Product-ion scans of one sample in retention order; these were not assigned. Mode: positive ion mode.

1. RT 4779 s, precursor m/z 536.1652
strong (>30%): 149.0450 281.0515 299.0621 415.0372
medium (5-30%): 147.0658 167.0556 221.0846 223.0639 326.9665 341.0181 344.9769 359.0290
weak (<5%): 225.0431 239.0955 355.0712 503.1095

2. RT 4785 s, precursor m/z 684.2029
strong (>30%): 221.0843 341.0176 355.0699 359.0285 429.0882
medium (5-30%): 147.0654 149.0448 207.0323 223.0641 225.0431 239.0952 266.9988 281.0511 285.0096 299.0616 400.9846 475.0029
weak (<5%): 295.1037

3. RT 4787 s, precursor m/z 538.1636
strong (>30%): 149.0449 281.0513 282.0518 283.0485 299.0613 301.0593 417.0349
medium (5-30%): 147.0656 151.0416 221.0841 223.0671 282.2791 300.0619 328.9638 343.0152 346.9742 361.0250 415.0373

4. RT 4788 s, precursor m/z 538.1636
strong (>30%): 505.1294 521.1157
medium (5-30%): 281.1162 282.0739 283.0267
weak (<5%): 299.1874 301.0686

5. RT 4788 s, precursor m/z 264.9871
strong (>30%): 222.9769 223.9782 264.9871
medium (5-30%): 221.9929 224.9790
weak (<5%): 247.2420

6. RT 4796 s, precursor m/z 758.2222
strong (>30%): 149.0449 184.0734 281.0512 299.0621 341.0178 359.0286
medium (5-30%): 147.0652 207.0324 221.0845 225.0434 239.0944 285.0093 326.9673 344.9775 355.0697 415.0374 429.0878 474.9991

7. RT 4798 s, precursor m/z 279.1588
strong (>30%): 148.9723 167.0426 205.1097 261.2296
medium (5-30%): 137.1361 151.1523 165.1183 172.1808 182.0504 207.1285 219.0662 220.0470 235.1356 236.2533 237.2014 243.2017 251.2485 262.1917

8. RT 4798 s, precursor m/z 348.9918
strong (>30%): 95.0856 104.9919 109.1010 183.1227 186.2067 268.8732 288.9878

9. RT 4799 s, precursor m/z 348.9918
strong (>30%): 289.2403 331.3377
medium (5-30%): 149.1781 186.9826 205.2460 211.1300 233.0546 235.1886 261.2544 268.0082 273.2988 287.2939 291.1982 293.3412 306.1161 307.2864 307.9425 332.2203

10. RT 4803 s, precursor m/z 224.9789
strong (>30%): 207.0885
medium (5-30%): 123.0774 151.1086 165.1178 168.1407 179.1652 182.2043 183.1652 184.0096 197.0463 208.0077 209.0678
weak (<5%): 97.0284 121.0946 153.1018 164.0316 189.1743 196.1299

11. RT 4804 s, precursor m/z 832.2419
strong (>30%): 183.9725 355.0758
medium (5-30%): 266.9470 280.9760 429.1059 503.1198 773.6028 813.8455 815.5872
weak (<5%): 184.9706 221.0699 284.9652 298.9080 340.9658 577.2922 772.6500 774.5963 814.7139

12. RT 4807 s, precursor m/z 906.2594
strong (>30%): 355.1115 429.0800 847.8248
medium (5-30%): 221.1364 268.9269 281.1252 341.0811 503.2778 577.6239 578.5775 604.6530 605.6680 606.6910 723.9597 846.6497 888.8893
weak (<5%): 267.0990 325.0549

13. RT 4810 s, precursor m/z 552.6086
strong (>30%): 496.2031 534.6863 535.4265
medium (5-30%): 220.9630 223.0197 297.3053 313.1846 352.3908 369.1136 371.2087 445.2348 470.4428 492.3654 493.3420 516.8005 536.3196
weak (<5%): 222.0620 270.3152

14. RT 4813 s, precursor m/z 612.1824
strong (>30%): 355.0961 356.0980 357.0699
medium (5-30%): 373.1073 579.1003
weak (<5%): 221.0568 281.1039 283.0089 371.1042 594.6992 595.4075

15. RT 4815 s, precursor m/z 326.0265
strong (>30%): 224.9790 266.0056 266.9896
medium (5-30%): 223.9782
weak (<5%): 222.9939

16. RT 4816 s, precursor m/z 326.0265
strong (>30%): 266.0399 267.1285 308.3465
medium (5-30%): 241.0798 251.1685 280.2643 284.2647 290.3076 307.3043 309.2408
weak (<5%): 137.0873 211.1996 219.2102 249.2321 265.2664 269.2726 297.2522 318.2752

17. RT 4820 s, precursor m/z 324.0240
strong (>30%): 264.0033 264.9873
medium (5-30%): 222.9769
weak (<5%): 265.9905

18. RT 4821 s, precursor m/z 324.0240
strong (>30%): 264.0415 265.0786 306.2888 307.2894
medium (5-30%): 123.0485 137.0622 180.0023 192.0999 233.2852 266.0844 267.0910 279.3019 282.2621 288.2000 295.2646 305.1664
weak (<5%): 263.1161 278.3060

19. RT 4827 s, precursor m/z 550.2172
strong (>30%): 149.0449 221.0843 225.0430 239.0950
medium (5-30%): 147.0658 207.0325 281.0510 295.1032 299.0614 355.0701 369.1221
weak (<5%): 167.0556 270.2430 465.3105 491.2385

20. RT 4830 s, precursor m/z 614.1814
strong (>30%): 357.0675 358.0681 359.0652
medium (5-30%): 149.0448 221.0841 222.0833 223.0808 268.9963 281.0506 282.0531 283.0477 287.0065 301.0590 355.0693 356.0706 402.9814 404.9797 419.0338

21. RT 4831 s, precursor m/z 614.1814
strong (>30%): 357.1134 358.1436 359.1169
medium (5-30%): 355.0906 356.1283 581.1759 595.6750 596.7119 597.5670
weak (<5%): 268.9870 283.1653 285.1563 373.2069 374.2225 375.2137 415.3312 554.5243 556.4695

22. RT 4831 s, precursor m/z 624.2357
strong (>30%): 149.0448 221.0843 225.0431 239.0950 295.1030
medium (5-30%): 147.0654 207.0320 281.0511 299.0618 355.0727 369.1222
weak (<5%): 109.8616 167.0551 184.8826 207.9612 209.0124 430.3766 586.3506

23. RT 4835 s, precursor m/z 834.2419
strong (>30%): 184.1028 355.1448 356.0972 357.0656 817.0308
medium (5-30%): 281.1310 282.0743 283.0484 503.2358 505.2282 649.6339 687.6955 747.6934 773.7106 774.7015 775.9930 816.1542 817.7151

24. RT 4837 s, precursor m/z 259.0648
strong (>30%): 259.0644
medium (5-30%): 199.1569 214.0755 217.0940 241.1615 242.1107
weak (<5%): 135.1041 136.1044 136.9053 161.1230 183.1566 185.1762 201.1158 202.9740 218.0130 227.2328 231.1872 250.7852

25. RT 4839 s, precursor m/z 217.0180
strong (>30%): 154.9883 157.1617 173.0560 199.1324
medium (5-30%): 129.9785 158.1055 175.0458 183.0542 198.1672
weak (<5%): 109.0291 111.0775 129.1162 133.1452 158.8564 171.0998 185.1995 189.1063 200.1332

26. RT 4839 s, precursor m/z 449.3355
strong (>30%): 106.1197 133.8949 149.0232 150.0260 178.0305 266.9836 283.0900 387.1931 431.3974 443.5049

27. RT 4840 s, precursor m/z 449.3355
strong (>30%): 141.0525 142.1007 290.1776 291.2346 431.3962
medium (5-30%): 99.1144 143.1805 289.1154 308.2637 309.1980 351.3445 361.3041 389.3696 391.2924 405.4891 413.3034 432.3931 433.1337

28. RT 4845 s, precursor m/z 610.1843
strong (>30%): 221.0846 355.0703
medium (5-30%): 149.0450 239.0952 266.9992 281.0514 285.0099 299.0620 400.9850 415.0371
weak (<5%): 147.0657 326.9666 344.9768 418.9958 489.0558

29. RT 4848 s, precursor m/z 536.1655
strong (>30%): 149.0450 281.0514 299.0620 415.0371
medium (5-30%): 147.0658 167.0556 221.0846 223.0639 326.9661 341.0179 344.9768 359.0290
weak (<5%): 225.0430 239.0954 355.0714 503.1086

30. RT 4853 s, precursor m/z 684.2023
strong (>30%): 221.0844 341.0175 355.0702 359.0285 429.0884
medium (5-30%): 147.0657 149.0448 207.0323 223.0638 225.0429 239.0954 266.9994 281.0510 285.0098 299.0616 400.9846 475.0023
weak (<5%): 418.9960

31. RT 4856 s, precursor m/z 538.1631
strong (>30%): 149.0448 281.0511 282.0515 283.0483 299.0617 301.0590 417.0349
medium (5-30%): 147.0657 151.0414 221.0843 223.0650 282.2793 300.0618 328.9634 343.0153 346.9735 361.0263 416.0373

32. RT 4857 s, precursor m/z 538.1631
strong (>30%): 505.1106 521.1079
medium (5-30%): 281.0426 282.9968
weak (<5%): 282.0656 299.0407 301.0738 504.0863 519.5363

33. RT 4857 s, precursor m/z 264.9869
strong (>30%): 222.9770 223.9783 264.9873
medium (5-30%): 221.9934 224.9790
weak (<5%): 247.2425 247.9731

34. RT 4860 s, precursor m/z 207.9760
strong (>30%): 207.9761
weak (<5%): 91.9101 98.0097 98.0963 126.0732 143.9010 149.0192 151.1228 166.0868 205.9629

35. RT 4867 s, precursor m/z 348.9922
strong (>30%): 291.1885 313.3106 331.2372
medium (5-30%): 133.0414 149.0178 161.1154 178.9848 203.1244 235.0293 267.1502 273.2886 287.1827 289.2343 305.9974 307.3010 330.3239 332.2341 340.7220

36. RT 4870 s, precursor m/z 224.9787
strong (>30%): 207.0980
medium (5-30%): 123.0867 137.0812 151.1159 165.0814 166.9364 168.1256 179.0403 182.2108 183.1177 184.0263 189.0738 197.0026 208.1441 208.9861
weak (<5%): 83.0282 111.1274 155.1585

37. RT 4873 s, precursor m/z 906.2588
strong (>30%): 355.1168 429.1548 606.5997 847.7740
medium (5-30%): 281.1174 341.0614 577.6131 578.7231 603.7114 604.5786 605.6646 607.6464 632.7579 845.7737 846.8916 887.8284 888.7827 889.9163

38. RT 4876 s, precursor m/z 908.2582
strong (>30%): 355.1599 429.0866 430.1088 431.2035 848.9421 849.8735
medium (5-30%): 281.0798 283.2936 357.1711 605.7589 606.6841 625.6836 626.5849 823.1462 848.2778 872.6173 890.6727 891.6668

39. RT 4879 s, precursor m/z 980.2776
strong (>30%): 280.9310 355.1431 429.0751 503.1689 574.5250 576.5435 892.9438 895.8342 920.6663 963.5057
medium (5-30%): 293.6868 822.6240 829.7354 894.7603 903.6408 919.8298 922.8975 962.0101

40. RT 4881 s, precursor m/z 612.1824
strong (>30%): 221.0845 355.0704 356.0707 357.0680
medium (5-30%): 149.0449 222.0852 223.0809 239.0949 266.9994 281.0513 283.0485 285.0099 286.0100 287.0071 299.0616 301.0586 402.9829 417.0346

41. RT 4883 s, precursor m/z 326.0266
strong (>30%): 224.9790 266.0055 266.9895
medium (5-30%): 223.9782
weak (<5%): 222.9939 233.0361

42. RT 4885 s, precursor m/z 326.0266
strong (>30%): 265.9648 266.9784 308.1895
medium (5-30%): 181.9973 243.9672 244.9970 251.1984 263.1662 265.2294 284.1792 290.1905 291.2695 307.3152 309.1737
weak (<5%): 208.1821 252.1806 280.1942 281.2461

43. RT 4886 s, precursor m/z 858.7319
strong (>30%): 183.9781
medium (5-30%): 798.6062 799.6158 840.8406 841.8487
weak (<5%): 185.0171 573.4558 594.7078 601.7274 602.7744 675.7764 773.7153 776.8984 815.7673 822.9128

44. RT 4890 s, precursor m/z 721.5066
strong (>30%): 661.5872 703.6856
medium (5-30%): 184.0468 367.2470 413.4246 533.4364 539.2517 579.3875 617.6123 636.2795 663.4399 678.7888 685.6511 686.5508 702.7337 704.6982 705.5780 712.2717

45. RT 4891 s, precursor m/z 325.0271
strong (>30%): 265.0628 266.0297 267.1659 289.2373 307.3460
medium (5-30%): 181.1308 193.0322 211.2200 237.2560 243.1701 251.1818 269.2139 279.2448 296.1892 306.3412
weak (<5%): 213.1649 255.2792 268.2170

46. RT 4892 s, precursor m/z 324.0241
strong (>30%): 264.0685 265.0795 266.1138 306.2278 307.1933
medium (5-30%): 165.0067 178.8463 180.0831 217.2610 249.2892 250.2994 263.0763 268.2006 278.3480 279.3287 288.3404 296.3487 305.2949

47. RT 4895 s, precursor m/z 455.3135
strong (>30%): 455.3174
medium (5-30%): 395.2713 437.2899 438.2563
weak (<5%): 261.8058 325.2371 327.8389 329.1849 367.2825 370.0398 371.0786 374.1417 381.2940 393.4097 396.2599 397.1914 419.3601 439.0367

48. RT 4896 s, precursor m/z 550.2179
strong (>30%): 149.0449 221.0845 225.0431 239.0950
medium (5-30%): 147.0655 207.0323 281.0512 295.1031 299.0618 355.0724 369.1221
weak (<5%): 167.0549 209.0117 251.8150 285.0049 491.2473

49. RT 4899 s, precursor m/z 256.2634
strong (>30%): 238.1093 239.1220
medium (5-30%): 116.1170 150.0293 161.0063 170.0587 177.8669 179.9659 192.1834 196.1028 197.0744 203.1960 210.2309 213.0820 214.0500 215.0676
weak (<5%): 96.9360 181.0636

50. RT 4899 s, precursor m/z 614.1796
strong (>30%): 223.0812 357.0676 358.0685 359.0662
medium (5-30%): 149.0454 151.0414 221.0843 222.0854 268.9951 283.0491 285.0101 287.0068 301.0592 355.0706 356.0707 402.9837 403.9828 404.9791

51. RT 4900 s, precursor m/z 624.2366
strong (>30%): 149.0448 221.0844 225.0432 295.1031
medium (5-30%): 147.0657 167.0554 207.0322 239.0949 281.0514 299.0612 355.0697 369.1225
weak (<5%): 94.0629 180.9027 269.2984 313.1146 341.0204 560.8239

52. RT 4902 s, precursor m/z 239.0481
strong (>30%): 179.0015 197.0245 221.2499
medium (5-30%): 133.0910 177.0748 181.0753 182.1796 195.1676 196.1304 203.1711 222.2425
weak (<5%): 89.0663 108.9943 124.0960 169.2216 178.0896 183.2220 193.1775

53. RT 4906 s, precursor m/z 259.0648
strong (>30%): 199.1512 217.0209 241.1436
medium (5-30%): 113.1045 156.9323 159.1087 161.0362 168.9435 173.1593 173.9761 177.0680 183.1761 203.0867 205.0661 213.0991 215.1128 223.0028 231.1422

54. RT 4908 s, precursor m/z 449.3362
strong (>30%): 141.0687 291.2635 389.3359 391.2478 431.4589
medium (5-30%): 85.0982 99.1387 142.1393 237.1620 251.0253 289.3221 290.2750 309.3868 390.2057 392.3057 407.2817 432.4151 433.3340

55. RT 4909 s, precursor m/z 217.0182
strong (>30%): 155.0393 157.0156 173.0642 199.1461
medium (5-30%): 59.0671 115.0363 129.0752 130.0667 135.0417 135.9966 153.1604 158.0494 159.1394 175.1033 200.1458
weak (<5%): 75.0583 147.1817 181.9928

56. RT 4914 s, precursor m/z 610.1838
strong (>30%): 221.0846 355.0704
medium (5-30%): 149.0450 239.0953 266.9993 281.0515 285.0100 299.0621 400.9851 415.0372
weak (<5%): 147.0658 225.0432 326.9663 344.9774 418.9953 489.0556

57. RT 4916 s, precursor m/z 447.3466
strong (>30%): 141.0276 289.0643 307.1399
medium (5-30%): 85.0465 99.0359 148.9992
weak (<5%): 387.1801 429.4183 430.8805

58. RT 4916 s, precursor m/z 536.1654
strong (>30%): 149.0449 281.0513 299.0619 415.0370
medium (5-30%): 147.0657 167.0554 221.0845 223.0639 326.9661 341.0178 344.9766 359.0286
weak (<5%): 225.0433 239.0953 355.0703 503.1078

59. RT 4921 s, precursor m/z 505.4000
strong (>30%): 283.0690 417.2711 445.3143 487.4740 497.1342
medium (5-30%): 281.1216 282.1309 299.0602 300.9507 337.2864 347.1481 351.3873 415.4554 423.1689 446.2356 447.4620 469.5520 488.4579

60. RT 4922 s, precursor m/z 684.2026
strong (>30%): 221.0845 341.0178 355.0703 359.0287 429.0887
medium (5-30%): 147.0656 149.0450 207.0325 223.0640 225.0434 239.0953 266.9992 281.0512 285.0096 299.0617 400.9847 475.0042
weak (<5%): 418.9947

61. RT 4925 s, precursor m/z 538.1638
strong (>30%): 149.0449 281.0513 282.0515 283.0485 299.0618 301.0593 417.0350
medium (5-30%): 147.0658 151.0418 221.0845 223.0658 300.0628 328.9629 343.0149 346.9742 361.0260 415.0356 416.0364

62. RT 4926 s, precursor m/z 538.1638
strong (>30%): 505.1258 521.1189
medium (5-30%): 281.0731 283.0106
weak (<5%): 282.0472 299.1458 301.0241

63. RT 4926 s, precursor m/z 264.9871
strong (>30%): 222.9771 223.9783 264.9874
medium (5-30%): 221.9930 224.9791
weak (<5%): 247.2423

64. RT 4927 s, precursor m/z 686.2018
strong (>30%): 149.0447 221.0843 225.0433 285.0095 341.0175 342.0179 343.0162 359.0287 360.0292 361.0254
medium (5-30%): 147.0652 239.0942 281.0509 283.0482 287.0051 355.0716 357.0662 402.9815

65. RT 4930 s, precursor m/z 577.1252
strong (>30%): 559.5671
medium (5-30%): 221.0688 239.2449 355.2466 433.3807 444.1271 489.4267 495.2363 503.4814 515.7689 517.4908 519.3876 530.4612 533.2786 549.5992 558.5417 560.5090 569.3873

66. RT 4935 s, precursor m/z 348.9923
strong (>30%): 331.3607
medium (5-30%): 148.9293 209.1316 212.0184 263.8690 266.8336 279.1035 281.1156 289.0357 291.0791 303.1797 305.2556 307.0563 313.1859 332.2516 340.7501
weak (<5%): 243.1249 326.0672

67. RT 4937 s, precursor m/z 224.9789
strong (>30%): 207.0934
medium (5-30%): 123.0467 151.1615 165.0349 167.0391 168.1678 179.0173 182.1328 183.0804 184.0016 189.1433 197.2064 208.1499 209.0802
weak (<5%): 149.1705 164.2153 169.2179 181.1359

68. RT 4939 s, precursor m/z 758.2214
strong (>30%): 184.0734 281.0510 299.0617 341.0176 415.0363
medium (5-30%): 147.0661 149.0448 221.0844 225.0434 239.0956 344.9760 355.0698 359.0291 429.0886
weak (<5%): 124.9995 207.0338 285.0107 326.9670

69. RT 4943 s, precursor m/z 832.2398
strong (>30%): 183.9798 355.0589
medium (5-30%): 221.1186 281.0766 341.0007 429.1752 503.2438 577.1137 747.5383 772.6121 773.8218 813.7850 815.0775
weak (<5%): 185.0493 186.0777 265.1989 284.9440 299.0809

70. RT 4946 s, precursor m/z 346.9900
strong (>30%): 329.2404
medium (5-30%): 186.9655 189.0577 239.0901 251.2943 253.0407 265.0342 273.0285 287.1039 289.2649 301.3174 305.0677 319.3529 328.2932 330.2309
weak (<5%): 165.1717 206.7819 285.1367

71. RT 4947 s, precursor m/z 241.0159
strong (>30%): 180.9828 181.9502 223.1836
medium (5-30%): 182.8738 198.9975 205.1878
weak (<5%): 94.9743 127.1175 149.1780 185.2157 197.2439 213.1265 224.1428

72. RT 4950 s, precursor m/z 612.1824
strong (>30%): 221.0845 355.0704 356.0707 357.0680
medium (5-30%): 147.0657 149.0449 222.0853 223.0813 239.0949 266.9991 281.0515 283.0488 285.0099 287.0073 299.0621 301.0591 402.9833 417.0343

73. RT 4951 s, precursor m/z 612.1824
strong (>30%): 355.1182 356.1289 357.1002
medium (5-30%): 373.2379 579.1747
weak (<5%): 221.0831 223.1269 281.0699 283.1343 371.1464 594.7919 595.4305

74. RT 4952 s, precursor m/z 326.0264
strong (>30%): 224.9791 266.0057 266.9897
medium (5-30%): 223.9784
weak (<5%): 222.9936 233.0368

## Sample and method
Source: Homo sapiens
Instrument: LTQ Orbitrap Velos
Method: lipidomics, positive mode
Material: Calu-3 2B4 cells
Treatment: MERS-CoV delta4b mutant infection
Time: 12 hours
Dataset: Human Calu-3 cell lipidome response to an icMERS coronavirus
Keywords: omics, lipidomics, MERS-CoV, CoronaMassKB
